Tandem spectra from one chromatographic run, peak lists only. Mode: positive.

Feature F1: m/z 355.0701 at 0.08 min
(91.057,100);(285.008,76);(355.069,76);(303.019,53);(268.978,33);(286.988,29);(73.047,8);(114.074,7);(109.068,6);(70.968,3);(241.171,3);(216.969,3);(319.181,3)

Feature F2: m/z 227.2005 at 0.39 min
(227.201,100);(209.164,9);(100.111,7);(199.111,2);(87.959,2);(199.076,1);(98.073,1);(217.050,1);(77.959,1);(207.839,1);(177.946,1);(174.930,1);(73.021,1);(78.896,1);(125.060,1)

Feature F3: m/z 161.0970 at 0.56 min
(161.096,100);(151.045,15);(105.069,11);(133.100,11);(133.035,10);(133.065,9);(139.062,6);(138.881,6);(147.061,6);(51.060,6);(57.011,5)

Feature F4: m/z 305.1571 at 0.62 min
(305.154,100);(287.103,2);(261.117,2);(187.078,2);(287.140,1);(287.069,1);(277.119,1);(288.126,1);(261.161,1)

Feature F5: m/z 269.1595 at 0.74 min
(101.059,100);(89.059,95);(145.085,49);(133.085,37);(107.070,32);(151.096,29);(163.096,25);(57.034,10);(119.070,8);(87.044,6);(207.122,6);(241.086,6);(241.122,6);(164.921,5);(227.142,5);(209.117,5);(121.101,5);(225.133,4);(209.132,3);(251.145,3);(169.086,3);(242.299,3)

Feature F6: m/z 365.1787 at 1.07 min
(365.177,100);(347.124,6);(347.087,5);(319.098,3);(319.129,3);(329.112,1);(303.135,1);(321.145,1);(301.119,1);(305.113,1);(301.079,1);(337.104,1);(329.075,1);(303.098,1);(320.075,1);(291.096,1);(275.140,1);(222.089,1);(230.079,1);(276.086,1);(141.855,1)

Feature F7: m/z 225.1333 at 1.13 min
(101.059,100);(89.059,91);(107.070,37);(145.086,27);(207.039,25);(163.096,22);(119.070,19);(207.076,18);(133.086,12);(151.096,12);(179.081,11);(57.033,10);(181.095,8);(197.094,7);(75.044,6);(112.075,5);(137.081,5);(86.060,5);(207.114,5);(87.044,4);(197.059,4);(207.138,4);(105.033,4);(207.122,4);(165.091,3);(165.054,3);(149.095,3);(59.049,3);(109.064,3);(181.068,3);(179.107,3);(153.102,3)

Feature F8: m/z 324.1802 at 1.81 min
(324.180,100);(306.098,6);(306.139,3);(278.098,3);(260.089,2);(307.126,2);(288.082,1);(264.083,1);(232.097,1);(262.107,1);(218.081,1);(250.108,1);(296.113,1);(306.061,1);(154.086,1);(307.096,1);(234.112,1);(278.139,1);(279.134,1);(288.123,1);(278.065,1);(216.103,1);(154.057,1)

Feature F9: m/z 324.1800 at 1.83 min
(324.180,100);(306.098,6);(278.099,3);(306.137,3);(288.086,2);(307.129,2);(260.089,2);(278.141,1);(234.113,1);(264.086,1);(262.108,1);(232.097,1);(307.094,1);(250.107,1);(274.071,1);(306.061,1);(296.113,1);(246.114,1);(279.134,1);(247.106,1);(242.082,1);(288.050,1);(280.116,1);(288.123,1);(220.097,1)

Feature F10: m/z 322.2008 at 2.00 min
(322.198,100);(304.118,3);(304.080,2);(276.084,2);(305.112,2);(276.120,1);(208.046,1);(294.095,1);(277.119,1);(262.069,1);(258.075,1);(286.107,1);(278.100,1);(262.107,1);(248.090,1);(258.111,1)

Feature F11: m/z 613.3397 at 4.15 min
(613.338,100)

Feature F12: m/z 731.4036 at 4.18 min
(731.401,100)

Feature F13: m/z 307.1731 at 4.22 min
(185.136,100);(307.172,82);(186.139,6)

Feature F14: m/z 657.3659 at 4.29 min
(657.364,100)

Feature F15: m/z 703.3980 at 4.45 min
(703.396,100);(702.393,36)

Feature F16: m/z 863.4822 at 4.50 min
(863.479,100);(863.687,4);(863.622,4)

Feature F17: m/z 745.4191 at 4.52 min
(745.417,100)

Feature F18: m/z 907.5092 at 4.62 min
(907.505,100);(907.658,5);(907.729,4)

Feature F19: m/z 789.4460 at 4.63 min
(789.443,100);(789.566,4);(789.625,3)

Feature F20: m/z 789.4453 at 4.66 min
(789.442,100);(789.565,4);(789.623,3)

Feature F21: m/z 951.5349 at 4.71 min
(951.531,100);(951.692,4);(951.771,4)

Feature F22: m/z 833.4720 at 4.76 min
(833.469,100);(833.666,3);(833.603,3)

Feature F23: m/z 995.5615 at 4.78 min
(995.557,100);(995.731,4);(995.813,4)

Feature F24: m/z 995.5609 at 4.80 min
(995.556,100);(602.700,1)

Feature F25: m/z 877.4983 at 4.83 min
(877.494,100)

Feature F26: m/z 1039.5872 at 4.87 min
(1039.583,100);(1039.770,5);(1039.855,4)

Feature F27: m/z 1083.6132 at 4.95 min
(1083.608,100);(306.378,1);(519.465,1);(529.983,1);(178.859,1);(887.348,1);(681.098,1);(183.044,1);(103.968,1);(1017.852,1);(293.073,1);(247.261,1)

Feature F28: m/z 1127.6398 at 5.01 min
(1127.634,100);(368.801,1);(647.954,1);(120.033,1);(797.830,1);(423.723,1);(674.996,1);(135.093,1);(99.915,1)

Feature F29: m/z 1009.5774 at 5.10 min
(1009.572,100);(206.484,2)

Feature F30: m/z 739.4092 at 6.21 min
(739.406,100)

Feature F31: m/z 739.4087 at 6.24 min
(739.407,100);(739.519,3);(739.571,3)

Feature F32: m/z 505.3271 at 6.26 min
(487.315,100);(505.321,57);(469.304,9);(389.279,7);(389.177,3)

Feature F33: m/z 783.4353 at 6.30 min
(783.432,100);(783.612,4);(783.554,3)

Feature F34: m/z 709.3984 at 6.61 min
(709.396,100);(323.257,2)

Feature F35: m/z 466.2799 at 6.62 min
(448.269,100);(466.282,52);(416.315,19);(110.096,9);(102.055,8);(434.326,7);(234.148,7);(142.086,7);(448.099,4)

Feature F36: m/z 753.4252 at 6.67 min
(753.422,100)

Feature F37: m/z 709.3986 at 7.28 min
(709.396,100)

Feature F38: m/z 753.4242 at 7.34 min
(753.422,100);(753.590,3)

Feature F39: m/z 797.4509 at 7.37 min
(797.448,100)

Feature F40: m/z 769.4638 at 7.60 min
(769.461,100);(710.443,48);(709.440,33);(692.435,13);(691.430,11);(751.447,5);(752.455,5);(673.411,2);(711.443,2);(674.413,2)

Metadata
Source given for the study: environmental samples
Mass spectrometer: LTQ Orbitrap Elite
Sample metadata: setting: surf zone; method: LC-MS/MS positive mode, LTQ Orbitrap Elite; extract: PPL solid-phase extraction; material: seawater or river water; latitude and longitude as deposited: 32.87 N, 117.26 W
Dataset: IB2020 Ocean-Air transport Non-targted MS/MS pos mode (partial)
